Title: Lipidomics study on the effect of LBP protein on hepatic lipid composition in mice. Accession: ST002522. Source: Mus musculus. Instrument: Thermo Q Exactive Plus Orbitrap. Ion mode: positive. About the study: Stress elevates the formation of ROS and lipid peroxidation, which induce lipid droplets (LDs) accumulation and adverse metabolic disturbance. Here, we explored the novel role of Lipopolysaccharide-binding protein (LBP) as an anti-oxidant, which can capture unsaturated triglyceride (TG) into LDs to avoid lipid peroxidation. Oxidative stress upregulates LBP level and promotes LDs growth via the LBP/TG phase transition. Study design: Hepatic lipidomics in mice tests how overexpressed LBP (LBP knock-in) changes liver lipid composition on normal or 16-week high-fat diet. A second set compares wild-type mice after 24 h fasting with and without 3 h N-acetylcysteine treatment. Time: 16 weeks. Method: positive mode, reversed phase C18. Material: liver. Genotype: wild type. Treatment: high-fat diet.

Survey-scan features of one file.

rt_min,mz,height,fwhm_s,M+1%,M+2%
2.02,654.299,3.3e5,13,-,-
2.02,400.344,3.1e5,11,26,-
2.02,496.778,1.6e5,8,-,-
2.02,373.296,1.3e5,24,-,-
2.04,580.295,1.7e6,13,24,-
2.04,478.332,6.7e5,11,-,-
2.04,580.363,5.7e5,17,-,-
2.04,595.260,3.2e5,12,-,-
2.04,762.983,3.0e5,11,-,-
2.04,616.292,3.0e5,13,-,-
2.04,610.375,2.6e5,8,-,-
2.04,618.251,2.5e5,13,-,-
2.04,278.221,1.4e5,38,-,-
2.04,934.533,1.3e5,19,-,-
2.04,546.403,1.3e5,9,-,-
2.04,288.161,1.2e5,13,-,-
2.07,1029.633,1.5e6,9,52,27
2.07,765.991,7.8e5,7,60,-
2.07,1055.649,5.2e5,11,48,46
2.07,1081.648,5.1e5,9,57,-
2.07,555.392,5.0e5,15,38,-
2.07,599.442,4.5e5,9,54,-
2.07,530.326,3.9e5,5,51,-
2.07,716.271,3.1e5,13,-,-
2.07,596.267,3.0e5,12,-,-
2.07,564.318,2.7e5,12,-,-
2.07,459.249,2.4e5,12,-,-
2.07,540.307,2.2e5,12,-,-
2.07,302.306,1.7e5,15,-,-
2.07,369.265,1.6e5,27,-,-
2.07,474.381,1.6e5,23,-,-
2.07,341.270,1.5e5,7,-,-
2.07,241.181,1.3e5,21,-,-
2.07,281.176,1.1e5,23,-,-
2.09,515.316,1.1e6,9,55,-
2.09,602.282,5.1e5,13,-,-
2.09,301.547,4.3e5,12,-,-
2.09,496.132,3.8e5,12,-,-
2.09,356.354,3.6e5,16,-,-
2.09,778.999,3.3e5,11,68,-
2.09,576.283,3.2e5,7,-,-
2.09,659.253,2.7e5,8,-,-
2.09,686.206,2.7e5,461,-,-
2.09,309.244,2.2e5,30,-,-
2.09,663.247,2.0e5,13,-,-
2.09,598.270,2.0e5,7,-,-
2.09,270.216,1.7e5,417,-,-
2.09,758.225,1.7e5,16,-,-
2.09,876.804,1.4e5,26,-,-
2.09,852.804,1.3e5,26,-,-
2.11,1017.693,1.1e6,11,63,19
2.11,496.286,9.1e5,11,-,-
2.11,496.409,5.0e5,11,-,-
2.11,528.324,3.2e5,5,-,-
2.11,523.302,3.0e5,12,-,-
2.11,581.366,2.9e5,11,-,-
2.11,217.108,2.5e5,56,-,-
2.11,638.275,2.4e5,12,-,-
2.11,215.129,2.3e5,19,-,-
2.11,253.217,2.3e5,458,-,-
2.11,325.239,1.8e5,113,-,-
2.11,539.315,1.8e5,9,-,-
2.11,860.441,1.6e5,13,-,-
2.11,674.442,1.4e5,15,-,-
2.11,253.181,1.4e5,16,-,-
2.11,263.202,1.2e5,35,-,-
2.13,594.380,8.9e5,15,37,-
2.13,426.360,6.9e5,11,29,-
2.13,648.284,2.8e5,13,-,-
2.13,620.395,2.7e5,15,-,-
2.13,496.153,2.4e5,8,-,-
2.13,993.594,2.4e5,7,-,-
2.13,902.543,2.1e5,19,-,-
2.13,257.176,1.4e5,74,-,-
2.15,949.629,6.0e5,8,66,-
2.15,971.611,4.7e5,8,46,-
2.15,612.328,4.6e5,19,28,-
2.15,494.293,2.3e5,7,-,-
2.15,555.413,1.1e5,7,-,-
2.18,606.311,3.5e5,15,-,-
2.18,1065.691,3.3e5,12,61,-
2.18,436.284,3.1e5,11,-,-
2.18,492.251,1.8e5,8,-,-
2.18,581.407,1.5e5,8,-,-
2.18,432.240,1.2e5,19,-,-
2.18,590.326,1.2e5,12,-,-
2.20,242.285,5.3e5,9,28,-
2.20,498.259,4.6e5,12,-,-
2.20,975.645,2.8e5,9,-,-
2.20,538.247,1.8e5,11,-,-
2.20,536.168,1.8e5,48,-,-
2.20,608.395,1.8e5,11,-,-
2.20,424.365,1.4e5,5,-,-
2.20,373.297,1.3e5,54,-,-
2.20,397.311,1.1e5,8,-,-
2.22,299.259,3.1e5,461,-,-
2.22,326.307,1.2e5,12,-,-
2.22,328.248,1.1e5,360,-,-
2.22,650.406,1.0e5,9,-,-
2.22,636.390,1.0e5,8,-,-
2.22,348.289,1.0e5,8,-,-
2.24,548.374,9.8e5,19,32,-
2.24,376.320,2.0e5,12,-,-
2.24,646.412,1.9e5,5,-,-
2.24,933.597,1.7e5,8,-,-
2.24,600.523,1.6e5,341,-,-
2.24,622.411,1.6e5,12,-,-
2.24,616.363,1.5e5,16,-,-
2.24,308.296,9.4e4,9,-,-
2.24,540.368,9.2e4,7,-,-
2.24,680.314,7.9e4,9,-,-
2.24,661.277,7.9e4,11,-,-
2.27,518.266,1.8e5,12,-,-
2.27,368.354,1.2e5,13,-,-
2.27,336.327,1.1e5,11,-,-
2.29,623.320,1.5e6,12,28,8
2.29,524.275,5.7e5,11,30,-
2.29,645.302,4.9e5,12,30,-
2.29,639.288,2.5e5,12,32,-
2.29,586.246,2.0e5,12,35,-
2.29,564.264,1.9e5,12,40,-
2.29,462.299,1.6e5,11,-,-
2.29,600.354,1.3e5,12,-,-
2.29,668.394,1.2e5,8,-,-
2.29,959.614,9.2e4,7,-,-
2.29,236.169,7.6e4,27,-,-
2.29,622.243,7.1e4,7,-,-
2.31,341.306,7.7e5,18,23,-
2.31,352.322,4.6e5,12,21,-
2.31,646.396,2.1e5,12,-,-
2.31,618.365,1.6e5,12,-,-
2.31,713.290,9.0e4,12,-,-
2.31,508.306,8.7e4,8,-,-
2.33,374.304,3.5e5,12,25,-
2.33,254.249,2.1e5,20,-,-
2.33,526.434,1.6e5,27,-,-
2.33,707.274,1.5e5,11,-,-
2.33,592.262,1.3e5,18,-,-
2.33,480.344,1.1e5,9,-,-
2.33,581.431,7.9e4,12,-,-
2.36,666.438,3.6e5,11,40,-
2.36,682.409,1.4e5,8,34,-
2.36,654.438,1.1e5,11,-,-
2.38,504.345,7.1e4,14,-,-
2.40,526.317,8.7e5,18,29,-
2.40,532.340,3.2e5,15,33,-
2.40,660.428,2.7e5,14,36,-
2.40,548.296,1.1e5,19,-,-
2.40,413.268,7.7e4,36,-,-
2.42,482.363,4.8e5,12,33,-
2.42,695.396,1.6e5,11,48,-
2.42,636.427,1.3e5,15,-,-
2.42,679.422,1.2e5,11,45,-
2.42,513.322,1.1e5,11,-,-
2.42,674.467,1.0e5,10,35,-
2.45,506.327,1.2e5,15,37,-
2.49,438.300,3.5e5,11,24,-
2.52,508.379,3.3e5,13,34,-
2.52,536.374,8.7e4,13,-,-
2.52,439.240,7.3e4,14,-,-
2.54,263.238,5.1e5,24,19,-
2.54,245.228,1.3e5,24,-,-
2.54,302.247,9.2e4,20,-,-
2.56,468.311,3.8e5,11,24,-
2.56,534.455,1.1e5,10,-,-
2.56,877.810,1.1e5,4,-,-
2.56,881.762,8.9e4,37,-,-
2.59,364.218,1.7e5,18,23,-
2.61,464.317,8.6e4,11,-,-
2.63,672.426,1.5e5,20,40,-
2.63,409.382,8.5e4,10,-,-
2.63,686.444,7.4e4,20,-,-
2.66,650.444,1.3e6,15,36,8
2.66,449.374,9.3e4,10,-,-
2.66,332.950,9.1e4,37,-,-
2.75,358.370,4.4e5,13,24,-
2.77,435.397,4.3e5,11,34,-
2.77,300.291,1.3e5,13,-,-
2.77,512.456,8.4e4,6,-,-
2.80,475.390,5.0e5,11,29,-
2.80,491.363,1.2e5,11,32,-
2.82,676.458,1.3e5,24,41,-
2.82,498.466,9.9e4,11,-,-
2.84,878.544,1.9e5,37,52,-
2.84,428.376,1.7e5,12,-,-
2.87,623.291,1.5e5,14,-,-
2.87,638.406,1.4e5,12,33,-
2.87,283.155,7.8e4,52,-,-
2.89,1069.723,7.8e5,8,53,18
2.89,583.422,1.9e5,5,-,-
2.89,321.328,1.7e5,12,-,-
2.89,608.394,1.7e5,16,26,-
2.89,759.267,1.0e5,9,-,-
2.89,554.339,9.1e4,8,91,-
2.89,705.332,8.2e4,9,-,-
2.89,637.344,8.2e4,11,-,-
2.89,302.177,7.4e4,12,-,-
2.89,339.255,7.4e4,106,-,-
2.89,204.124,7.2e4,51,-,-
2.89,626.300,7.2e4,9,-,-
2.89,339.906,7.1e4,39,-,-
2.91,614.344,1.2e6,9,38,6
2.91,608.327,1.1e6,9,35,-
2.91,543.346,3.4e5,7,46,-
2.91,676.315,3.2e5,9,35,-
2.91,744.301,2.9e5,9,-,-
2.91,682.332,2.7e5,12,26,-
2.91,624.299,2.1e5,11,-,-
2.91,644.323,2.1e5,12,45,-
2.91,524.592,1.7e5,12,-,-
2.91,646.282,1.6e5,11,-,-
2.91,604.315,1.5e5,11,-,-
2.91,691.278,1.5e5,12,60,-
2.91,750.318,1.1e5,10,-,-
2.91,688.287,9.7e4,12,-,-
2.91,506.364,9.3e4,12,-,-
2.91,265.145,8.3e4,42,-,-
2.91,326.307,7.6e4,27,-,-
2.91,351.255,7.4e4,149,-,-
2.93,1047.739,3.1e5,7,45,-
2.93,411.396,2.9e5,11,28,-
2.93,630.310,2.8e5,11,-,-
2.93,269.227,2.3e5,9,-,-
2.93,592.349,1.5e5,9,-,-
2.93,524.164,1.2e5,9,-,-
2.93,700.458,1.1e5,12,-,-
2.93,337.331,1.1e5,8,-,-
2.93,687.285,1.0e5,11,-,-
2.93,662.326,9.4e4,9,-,-
2.93,862.548,9.1e4,38,-,-
2.93,628.479,8.9e4,11,-,-
2.93,760.271,8.7e4,7,-,-
2.93,627.474,8.5e4,8,-,-
2.93,433.378,8.1e4,11,-,-
2.93,343.213,8.0e4,12,-,-
2.93,540.449,7.9e4,25,-,-
2.93,982.283,7.2e4,88,-,-
2.96,622.412,3.5e5,19,33,-
2.96,666.308,1.8e5,11,-,-
2.96,301.547,1.4e5,7,-,-
2.96,524.446,1.2e5,9,-,-
2.96,236.169,9.5e4,20,-,-
2.98,354.338,8.9e5,13,23,-
2.98,376.320,6.5e5,11,30,-
2.98,399.396,3.1e5,11,32,-
2.98,503.172,8.5e4,9,-,-
3.00,336.327,4.1e5,11,-,-
3.00,554.178,2.8e5,11,53,38
3.00,371.103,1.4e5,11,-,-
3.00,297.291,1.4e5,8,-,-
3.00,392.291,1.3e5,31,-,-
3.00,511.522,9.7e4,7,-,-
3.00,381.244,8.6e4,8,-,-
3.00,582.211,8.4e4,7,-,-
3.00,222.150,7.1e4,80,-,-
3.02,550.389,1.1e6,12,32,-
3.02,260.238,2.0e5,9,-,-
3.02,572.371,1.5e5,11,-,-
3.02,1005.693,1.3e5,11,61,-
3.02,1049.657,8.0e4,5,-,-
3.05,537.538,1.5e5,8,-,-
3.05,435.184,1.3e5,12,-,-
3.05,1027.675,1.2e5,8,57,-
3.05,881.759,9.4e4,16,-,-
3.07,566.279,5.2e5,12,33,-
3.07,464.316,3.8e5,12,-,-
3.07,520.284,2.2e5,11,28,-
3.07,985.628,2.2e5,9,58,-
3.07,604.234,1.5e5,12,-,-
3.07,583.447,1.3e5,9,-,-
3.07,542.265,1.3e5,14,-,-
3.07,724.237,1.1e5,12,-,-
3.07,550.302,8.5e4,9,-,-
3.07,302.234,8.4e4,386,-,-
3.09,526.291,1.5e6,12,30,7
3.09,588.262,5.9e5,12,24,-
3.09,963.646,5.5e5,8,52,15
3.09,594.279,3.6e5,14,25,-
3.09,624.259,1.5e5,12,-,-
3.09,662.267,1.4e5,11,-,-
3.09,1007.610,1.2e5,8,-,-
3.09,561.300,9.7e4,9,-,-
3.09,536.246,8.9e4,11,-,-
3.09,646.242,8.8e4,10,-,-
3.09,572.284,7.6e4,11,-,-
3.09,981.284,7.5e4,343,-,-
3.09,650.233,7.4e4,9,-,-
3.11,656.250,2.6e5,9,27,-
3.11,581.243,1.5e5,12,51,-
3.11,297.171,8.9e4,90,-,-
3.11,672.221,8.8e4,8,-,-
3.14,270.317,1.3e6,11,22,-
3.14,265.254,5.6e5,19,16,-
3.14,304.262,3.8e5,19,-,-
3.14,513.845,3.7e5,7,-,-
3.14,573.903,3.2e5,7,-,-
3.14,554.872,2.9e5,8,-,-
3.14,247.243,1.7e5,19,-,-
3.14,603.226,1.6e5,12,-,-
3.14,455.309,1.5e5,8,-,-
3.14,465.319,1.2e5,12,-,-
3.14,874.789,1.1e5,15,-,-
3.14,569.432,8.3e4,8,-,-
3.14,671.215,7.8e4,8,-,-
3.14,606.235,7.6e4,7,-,-
3.14,828.543,7.4e4,12,-,-
3.14,667.483,7.3e4,12,-,-
3.16,407.260,2.9e5,20,-,-
3.16,441.255,2.6e5,18,36,-
3.16,426.291,1.1e5,19,-,-
3.16,877.809,8.1e4,42,-,-
3.18,366.233,5.9e5,22,22,-
3.18,508.342,3.8e5,12,30,-
3.18,316.003,1.2e5,191,-,-
3.18,382.206,1.2e5,20,-,-
3.18,434.221,9.6e4,20,-,-
3.18,502.209,7.7e4,19,-,-
3.23,623.457,7.9e4,14,-,-
3.25,255.945,1.2e5,180,-,-
3.29,411.184,2.0e5,11,19,-
3.29,547.160,9.7e4,12,-,-
3.32,408.310,3.3e5,11,29,-
3.32,418.219,2.0e5,8,-,-
3.32,479.172,1.8e5,11,30,-
3.32,424.284,8.3e4,10,-,-
3.34,284.296,9.7e5,11,20,-
3.34,228.197,3.6e5,12,13,-
3.34,431.386,3.1e5,11,24,-
3.39,694.469,1.0e5,12,49,-
3.41,298.312,1.8e5,12,-,-
3.46,296.972,1.2e5,174,-,-
3.46,344.263,1.1e5,14,-,-
3.48,510.395,1.6e5,12,34,-
3.48,688.459,1.0e5,12,54,-
3.50,664.460,8.9e4,32,-,-
3.50,350.256,7.9e4,74,-,-
3.52,538.390,5.1e5,14,29,-
3.55,394.219,1.8e5,12,30,-
3.55,560.371,7.9e4,10,-,-
3.57,466.332,3.2e5,11,24,-
3.57,846.554,1.9e5,15,47,-
3.57,225.113,7.5e4,340,-,-
3.59,870.554,9.9e4,53,-,-
3.59,848.567,7.4e4,22,-,-
3.62,431.386,3.2e5,10,28,-
3.62,408.310,2.1e5,10,27,-
3.62,828.544,1.3e5,24,49,-
3.62,250.179,1.2e5,13,-,-
3.62,244.192,1.1e5,16,-,-
3.62,465.444,8.3e4,10,-,-
3.62,505.437,7.2e4,7,-,-
3.64,424.285,9.8e4,11,-,-
3.64,430.367,8.5e4,7,-,-
3.66,330.968,8.3e4,82,-,-
3.73,468.348,8.4e4,12,-,-
3.76,298.312,4.1e5,10,22,-
3.80,678.475,3.7e5,18,41,19
3.87,491.460,2.2e5,11,38,-
3.87,531.452,1.9e5,11,34,-
3.94,565.368,9.7e4,10,-,-
3.94,503.418,7.5e4,18,-,-
3.99,830.559,7.1e4,56,-,-
4.15,467.459,1.5e5,11,29,-
4.15,511.285,7.8e4,11,-,-
4.18,369.353,8.5e4,14,-,-
4.18,579.273,7.6e4,10,-,-
4.20,552.312,1.3e5,11,37,-
4.27,552.405,5.5e5,11,30,8
4.27,439.428,3.1e5,10,31,-
4.27,769.552,8.3e4,13,72,-
4.27,498.476,7.8e4,7,-,-
4.29,461.410,1.1e5,11,27,-
4.32,747.538,9.4e4,14,116,-
4.36,725.525,1.4e5,13,84,-
4.39,628.199,4.2e5,11,61,36
4.41,703.512,1.5e5,13,76,-
4.48,681.499,1.4e5,13,95,-
4.52,294.880,8.6e4,278,-,-
4.52,339.905,8.6e4,285,-,-
4.55,806.558,1.8e5,19,48,-
4.55,510.358,1.4e5,11,26,-
4.55,394.265,8.8e4,11,-,-
4.55,366.867,7.2e4,262,-,-
4.57,659.486,1.6e5,12,85,-
4.57,332.294,1.6e5,10,-,-
4.57,319.265,1.0e5,11,-,-
4.59,350.894,2.5e5,183,-,-
4.59,486.870,7.4e4,222,-,-
4.62,546.439,1.3e5,19,46,-
4.62,471.303,1.1e5,10,-,-
4.62,452.272,8.4e4,13,-,-
4.64,637.472,1.7e5,12,70,-
4.64,790.562,1.1e5,24,-,-
4.66,282.906,1.2e5,144,-,-
4.68,323.933,1.6e5,153,-,-
4.68,418.882,1.6e5,241,-,-
4.68,615.459,1.4e5,14,-,-
4.75,615.961,1.0e5,12,-,-
4.75,836.547,7.6e4,8,-,-
4.78,456.292,1.2e5,10,-,-
